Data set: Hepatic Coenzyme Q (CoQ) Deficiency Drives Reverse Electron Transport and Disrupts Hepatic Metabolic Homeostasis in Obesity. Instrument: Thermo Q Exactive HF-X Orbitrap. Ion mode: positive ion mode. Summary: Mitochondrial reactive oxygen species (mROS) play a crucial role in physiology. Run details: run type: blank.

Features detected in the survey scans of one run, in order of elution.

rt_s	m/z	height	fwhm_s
274	210.160	9.2e3	28
274	171.063	6.7e3	22
276	206.067	1.6e4	91
276	185.115	1.1e4	6
276	172.146	9.5e3	28
276	346.132	9.2e3	27
276	372.231	9.0e3	38
276	299.183	8.9e3	25
276	432.900	8.6e3	15
276	114.070	8.5e3	15
276	228.196	8.4e3	15
277	245.928	1.2e4	39
277	243.880	1.0e4	22
277	356.818	7.1e3	22
279	159.113	2.0e4	45
279	225.030	1.4e4	7
279	108.081	1.3e4	38
279	286.860	1.0e4	30
279	132.102	9.6e3	22
279	208.939	9.3e3	21
280	220.050	1.3e4	9
280	217.165	1.1e4	12
280	139.963	9.5e3	27
283	118.123	1.9e4	12
283	99.092	1.5e4	10
283	220.888	1.1e4	34
283	236.897	9.2e3	17
284	228.984	2.7e4	54
284	344.962	1.2e4	8
284	158.097	1.1e4	67
284	180.175	1.0e4	24
284	434.813	9.7e3	11
284	155.154	7.1e3	13
286	252.207	1.5e4	10
286	399.347	1.3e4	106
286	187.957	1.3e4	28
286	260.906	9.7e3	19
286	284.972	9.5e3	10
286	86.061	7.5e3	10
287	168.150	3.4e4	17
287	234.197	3.0e4	21
287	105.988	1.2e4	37
289	115.087	3.9e4	7
289	180.956	1.5e4	43
289	138.092	9.8e3	7
289	410.852	7.0e3	13
290	449.338	2.7e4	11
292	122.980	3.8e4	5
292	741.654	1.2e4	10
293	205.034	2.2e4	17
294	90.527	4.3e4	39
294	203.035	4.1e4	14
294	305.943	3.2e4	7
294	303.945	2.6e4	5
294	254.938	2.1e4	10
294	189.020	1.3e4	7
296	109.077	7.5e3	13
297	170.097	1.6e4	48
297	287.938	1.2e4	34
297	144.033	8.1e3	11
297	172.147	8.0e3	8
297	316.905	7.9e3	10
299	351.002	2.5e4	32
299	154.947	1.5e4	14
299	178.142	9.7e3	8
299	111.040	9.4e3	21
300	182.026	2.2e4	25
300	178.036	1.8e4	31
300	360.959	1.8e4	34
300	115.089	1.1e4	19
300	142.998	8.3e3	9
301	257.303	1.5e4	17
301	377.849	9.7e3	10
303	386.973	3.4e4	38
303	292.960	2.6e4	57
303	468.976	1.5e4	33
303	265.116	1.4e4	15
303	329.006	1.1e4	7
303	238.937	1.1e4	18
303	202.000	8.7e3	13
304	148.095	1.2e4	73
304	181.990	1.2e4	18
304	150.128	1.1e4	45
304	426.966	1.0e4	9
305	288.290	1.4e4	11
305	264.978	1.0e4	10
305	418.848	9.2e3	7
307	241.156	1.7e4	47
307	186.186	1.3e4	28
307	425.288	1.0e4	11
308	126.022	2.6e4	29
308	202.970	1.8e4	98
308	102.034	1.5e4	29
308	227.176	1.5e4	25
308	157.170	1.5e4	10
308	255.075	1.2e4	13
310	222.967	4.2e4	46
310	217.163	3.1e4	34
310	261.208	1.9e4	34
310	231.121	1.7e4	8
310	402.883	1.4e4	11
310	219.186	1.4e4	10
310	215.966	1.3e4	10
310	564.360	1.1e4	11
311	409.184	4.3e4	11
311	257.977	3.0e4	31
311	520.334	2.9e4	11
311	302.206	2.8e4	12
311	414.932	2.4e4	53
311	481.262	2.0e4	9
311	181.073	1.5e4	103
311	262.192	1.5e4	42
311	189.019	1.3e4	11
311	508.992	9.9e3	22
313	266.975	4.1e4	91
313	284.207	4.1e4	16
313	420.949	2.7e4	35
313	147.992	2.5e4	55
313	544.963	2.1e4	57
313	404.917	2.1e4	65
313	120.967	2.0e4	72
313	239.978	2.0e4	74
313	282.950	1.9e4	51
313	182.983	1.8e4	80
313	496.957	1.7e4	15
313	280.904	1.6e4	16
313	339.018	1.4e4	19
313	275.987	9.0e3	7
314	102.969	3.4e4	102
314	180.150	2.5e4	19
314	496.935	2.3e4	30
314	188.176	2.2e4	31
314	179.126	2.2e4	51
314	232.170	1.7e4	165
314	125.025	1.6e4	96
314	140.986	1.5e4	30
314	202.982	1.3e4	37
314	282.976	1.3e4	23
315	538.945	2.9e4	32
315	374.939	2.8e4	48
315	140.964	2.4e4	61
315	223.192	2.0e4	39
315	342.961	1.9e4	43
315	379.994	1.7e4	53
315	210.957	1.7e4	163
315	284.972	1.6e4	17
315	215.089	1.5e4	19
315	328.233	1.5e4	8
315	421.966	1.5e4	30
315	398.900	1.2e4	9
315	173.120	8.7e3	8
316	345.988	2.8e4	76
316	345.980	1.5e4	43
316	113.060	1.4e4	79
316	142.998	1.4e4	33
316	427.991	1.2e4	13
318	502.952	2.1e4	44
318	526.936	1.9e4	78
318	362.957	1.4e4	23
318	210.160	1.3e4	18
318	158.165	1.1e4	19
319	460.963	3.7e4	67
319	167.049	3.7e4	105
319	204.016	3.7e4	85
319	139.972	3.5e4	25
319	247.004	3.3e4	76
319	146.165	3.3e4	100
319	256.942	2.6e4	64
319	144.950	1.9e4	23
319	166.134	1.6e4	70
319	318.948	1.6e4	13
319	154.978	1.6e4	13
319	239.081	1.3e4	20
320	220.181	3.5e4	93
320	384.977	3.4e4	106
320	196.145	2.2e4	114
320	332.928	1.5e4	35
320	282.014	1.2e4	20
320	83.086	1.1e4	46
320	184.145	1.0e4	24
320	223.097	1.0e4	17
320	466.981	9.7e3	12
322	280.926	4.0e4	93
322	356.978	3.4e4	48
322	182.026	3.2e4	71
322	199.949	2.3e4	87
322	232.965	1.8e4	73
322	112.087	1.4e4	38
322	316.963	1.3e4	12
322	140.063	1.3e4	37
322	337.984	1.2e4	20
322	344.962	1.1e4	9
322	155.070	1.1e4	15
323	99.979	3.4e4	109
323	202.994	2.5e4	102
323	187.957	2.2e4	91
323	421.974	2.2e4	47
323	480.903	1.9e4	52
323	363.955	1.6e4	30
323	100.972	1.6e4	12
